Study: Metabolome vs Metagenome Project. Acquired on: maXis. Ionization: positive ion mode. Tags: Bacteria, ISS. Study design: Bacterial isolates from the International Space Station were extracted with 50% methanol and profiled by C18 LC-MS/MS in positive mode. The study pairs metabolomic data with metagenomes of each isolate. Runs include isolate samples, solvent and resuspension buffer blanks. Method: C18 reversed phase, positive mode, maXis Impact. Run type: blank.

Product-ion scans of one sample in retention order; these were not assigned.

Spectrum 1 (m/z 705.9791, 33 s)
705.9816|42;685.9637|13;645.0107|20;644.0079|100;643.3360|10;603.0414|12;602.0253|17;593.7294|11;583.0215|10;582.0252|10;538.3641|14;518.0168|10;497.7419|11;453.9568|13;399.9421|11;381.2856|11;86.0966|15;84.9128|15

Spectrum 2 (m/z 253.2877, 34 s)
238.1634|9;235.9591|20;235.9374|18;234.9500|100;217.9398|13;216.9390|59;200.9245|21;198.9284|39;181.0216|9;180.9182|12;134.9442|10;125.1217|9;121.1053|9;121.0703|10;115.0575|9;110.0532|11;85.1034|9;83.0837|11

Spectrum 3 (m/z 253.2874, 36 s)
236.9496|10;234.9507|100;216.9392|32;204.9524|8;199.9315|9;198.9298|27;192.9449|6;192.9173|7;184.9717|6;182.9577|8;179.1648|6;158.9941|6;154.0847|9;128.9551|7;121.0222|6;119.0034|6;91.0501|6;50.9807|6

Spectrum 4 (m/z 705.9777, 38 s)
705.9813|62;688.0425|8;685.9719|21;645.0082|30;644.0086|100;622.0253|15;602.0197|35;555.8928|10;540.0100|7;538.9636|9;517.1074|8;501.7098|8;475.0120|7;461.6591|8;439.4454|8;394.9445|8;334.9417|8;147.0673|7

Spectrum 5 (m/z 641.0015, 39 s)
641.0034|16;617.9700|16;603.0189|20;602.0192|100;582.0093|26;519.8867|16;518.0104|19;446.8186|16;444.8040|16;439.7619|16;393.9615|19;389.9787|16;388.9626|16;339.3217|17;327.9860|16;309.9420|17;296.1972|16;290.9419|16

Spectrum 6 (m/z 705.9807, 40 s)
705.9766|46;685.9689|11;645.0126|22;644.0838|12;644.0101|100;622.0213|12;603.0276|16;602.1171|11;602.0255|36;582.0054|10;504.3582|11;502.4047|10;501.0511|11;473.3629|12;452.5515|14;446.1886|10;374.9577|11;88.1095|11

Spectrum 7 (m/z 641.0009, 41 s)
603.0183|25;602.0207|100;582.0061|29;562.0058|26;540.0118|22;519.8052|22;493.7450|20;474.4621|22;469.3277|22;444.2256|21;416.8982|21;401.3425|21;377.8928|19;373.9768|19;353.8389|21;331.2083|21;307.8981|20;292.3099|19

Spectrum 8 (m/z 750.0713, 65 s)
723.9863|13;706.9854|10;705.9785|27;677.9849|15;651.3267|7;643.9945|9;612.7404|8;603.0228|9;602.0291|14;579.8085|7;573.2218|6;567.7332|7;527.1685|7;439.4538|8;182.1600|16;130.0548|6;129.0519|100;84.9568|7

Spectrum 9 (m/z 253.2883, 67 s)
236.9442|31;235.9483|10;234.9512|100;218.9229|12;217.9369|10;216.9381|30;212.9142|8;208.9261|16;200.9263|11;198.9286|38;181.0349|8;174.9860|9;169.1034|8;166.9672|8;166.9491|8;163.0248|8;158.9224|9;123.0226|8

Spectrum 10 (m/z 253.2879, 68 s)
236.9506|13;236.8583|7;235.9536|14;234.9507|100;232.9403|7;217.9421|12;216.9405|41;198.9326|34;183.9129|7;172.9508|7;166.1053|8;165.0642|10;159.9707|7;141.0905|12;138.9610|7;134.9373|6;110.9748|7;84.9586|7

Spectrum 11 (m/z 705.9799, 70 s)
705.9738|27;685.9572|14;665.9857|6;645.0075|23;644.0079|100;642.5997|6;637.9514|6;617.9624|6;602.0189|33;583.8683|7;582.8424|6;582.0170|7;530.3362|7;491.9532|8;455.9839|6;453.2961|6;437.7552|7;385.8404|6

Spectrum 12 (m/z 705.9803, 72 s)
705.9796|46;686.9881|9;685.9869|21;646.2987|8;646.0179|15;645.0108|31;644.0097|100;638.0223|9;622.0338|14;602.0182|39;582.0183|14;539.7808|9;496.3721|8;479.4632|9;353.8725|10;321.2028|9;281.0253|9;86.9101|9

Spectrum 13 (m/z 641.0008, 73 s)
603.0269|31;602.0208|100;562.0164|29;549.6580|27;540.0254|29;539.9885|29;520.8387|31;474.2627|31;466.9318|32;464.8509|32;456.0111|31;443.2079|28;442.2835|27;409.9340|27;373.9712|35;296.9365|27;142.0009|27;125.9948|30

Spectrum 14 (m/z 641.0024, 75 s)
637.9827|23;616.0760|24;606.7664|23;603.0246|46;602.0262|100;582.0134|32;553.0888|23;541.0123|27;537.7551|25;517.9891|29;490.4331|25;455.9968|52;428.9739|22;403.0127|23;338.1106|26;307.9922|22;248.9824|24;163.0019|23

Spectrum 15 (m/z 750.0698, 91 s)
723.9944|16;705.9780|41;685.9451|14;644.4905|11;644.0717|12;644.0050|24;622.0212|11;621.7928|11;610.2826|11;604.2667|15;566.8477|15;523.4051|12;464.9537|11;130.0585|13;129.0517|100;126.0997|11;93.9059|12;78.0929|11

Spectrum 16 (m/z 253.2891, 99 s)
236.9483|12;234.9517|100;232.9433|12;218.9346|10;216.9391|45;208.9214|13;199.9276|16;198.9296|45;179.0743|8;174.9849|10;174.9486|10;174.1082|10;158.9246|8;156.9767|8;142.9929|11;140.0520|8;138.9851|9;123.0799|8

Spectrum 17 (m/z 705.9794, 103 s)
705.9763|23;695.9124|8;685.9773|9;645.0140|22;644.0059|100;603.0285|8;602.0223|31;559.6062|7;556.9337|7;529.2151|9;519.3066|7;498.7798|8;453.9014|7;331.9435|8;321.8658|7;297.8999|10;88.0852|8;84.9146|9

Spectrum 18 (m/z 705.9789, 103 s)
705.9788|35;685.9771|8;645.0096|21;644.0057|100;643.8094|7;623.0359|9;622.0283|9;602.0259|22;582.0170|11;580.2966|7;554.3730|7;546.4655|7;534.1654|7;501.2734|7;347.8070|9;208.1177|7;84.9622|8;84.9109|7

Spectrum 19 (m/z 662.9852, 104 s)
659.9692|14;622.0278|100;621.6541|14;602.1039|14;602.0278|14;588.7214|14;561.9975|15;548.7868|14;508.4421|14;501.2601|14;484.3855|19;462.7940|16;418.8363|15;400.9839|14;370.9803|15;359.2325|18;316.0329|16;295.0419|19

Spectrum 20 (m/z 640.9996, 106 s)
603.0295|14;602.0247|100;582.0168|23;546.8282|13;533.9451|16;520.0203|14;518.0035|17;505.8011|18;496.7309|15;484.8671|15;426.3144|15;354.0034|13;349.8860|14;338.0303|14;332.9511|13;331.2079|15;313.2157|13;204.9752|14

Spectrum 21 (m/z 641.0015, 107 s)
637.9616|17;602.0256|100;582.0844|14;582.0169|22;543.0093|15;492.2575|15;450.9925|16;414.0092|14;393.9734|14;371.8118|14;368.9044|16;361.9202|15;350.8091|16;340.2855|16;337.3034|15;308.9978|19;261.0847|15;239.0139|17

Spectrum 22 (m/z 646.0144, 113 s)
644.3088|4;644.0078|100;587.7764|4;532.7191|5;511.8454|5;497.8301|4;486.9658|5;479.4935|5;463.7885|5;459.3306|4;436.5123|6;413.2611|4;407.8397|5;389.8607|5;388.8801|4;341.2401|5;221.0422|5;208.8209|9

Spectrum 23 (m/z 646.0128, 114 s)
644.0068|100;622.0272|8;602.0291|8;589.1390|6;496.8857|6;493.3604|6;454.0579|5;439.8536|6;435.1096|7;410.8318|5;391.1649|7;385.2898|6;379.2152|6;367.9807|6;329.2145|5;329.1758|10;295.1784|6;205.0434|7

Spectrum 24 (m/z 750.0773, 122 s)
723.9980|11;706.9784|15;705.9761|36;703.9639|8;668.8129|8;644.0053|9;608.3930|11;602.0161|21;595.8814|8;517.3107|7;502.3065|9;468.9055|8;399.2105|8;131.1654|14;131.0630|9;129.0528|100;94.9936|9;84.9696|9

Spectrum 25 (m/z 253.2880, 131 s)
237.9455|15;236.9437|22;235.9517|16;234.9499|100;232.0885|10;231.9269|9;224.9428|10;218.9405|17;217.1115|11;216.9388|67;206.0296|9;198.9315|22;190.9042|11;186.9289|11;141.0810|11;139.0437|11;116.0018|10;91.0539|10

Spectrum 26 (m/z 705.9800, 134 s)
705.9812|50;685.9769|12;683.9761|9;645.0105|21;644.0073|100;631.8760|9;622.0287|12;603.0045|12;602.0225|24;570.9727|9;552.8456|12;550.7864|12;497.9986|9;481.8295|10;418.2547|9;401.7924|10;339.1934|9;84.9091|12

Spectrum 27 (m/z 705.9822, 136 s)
705.9764|14;685.9630|8;645.9703|8;645.0186|17;644.0077|100;622.0194|12;602.0258|20;590.2854|7;589.0014|7;582.0268|13;516.7775|7;506.7852|8;500.7219|7;480.7656|8;469.7498|8;466.7301|7;460.1655|9;283.1620|8

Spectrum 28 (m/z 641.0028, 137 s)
603.0251|30;602.0192|100;582.0119|35;579.9714|27;553.4491|27;474.0638|26;470.9138|25;464.7782|25;461.8174|28;437.4808|37;423.9861|34;406.8770|26;330.9338|25;319.0034|27;297.9861|27;186.9670|27;144.9631|26;137.0468|25

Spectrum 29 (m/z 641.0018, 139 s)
622.0374|40;603.0218|36;602.0241|100;601.8214|32;590.7927|28;582.0117|29;562.0377|25;541.9814|28;514.3943|29;499.3395|34;472.9521|32;468.7939|29;455.9810|40;453.9874|28;451.7992|40;382.7735|25;313.2049|29;169.0052|29

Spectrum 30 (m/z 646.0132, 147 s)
646.0106|20;644.0092|100;643.4516|6;602.0456|6;525.8275|5;511.7646|5;502.9662|6;471.3754|7;461.9839|7;454.8491|6;431.7577|7;411.8037|8;411.2150|6;369.7715|8;334.8908|6;316.2274|7;213.1608|7;135.0042|6
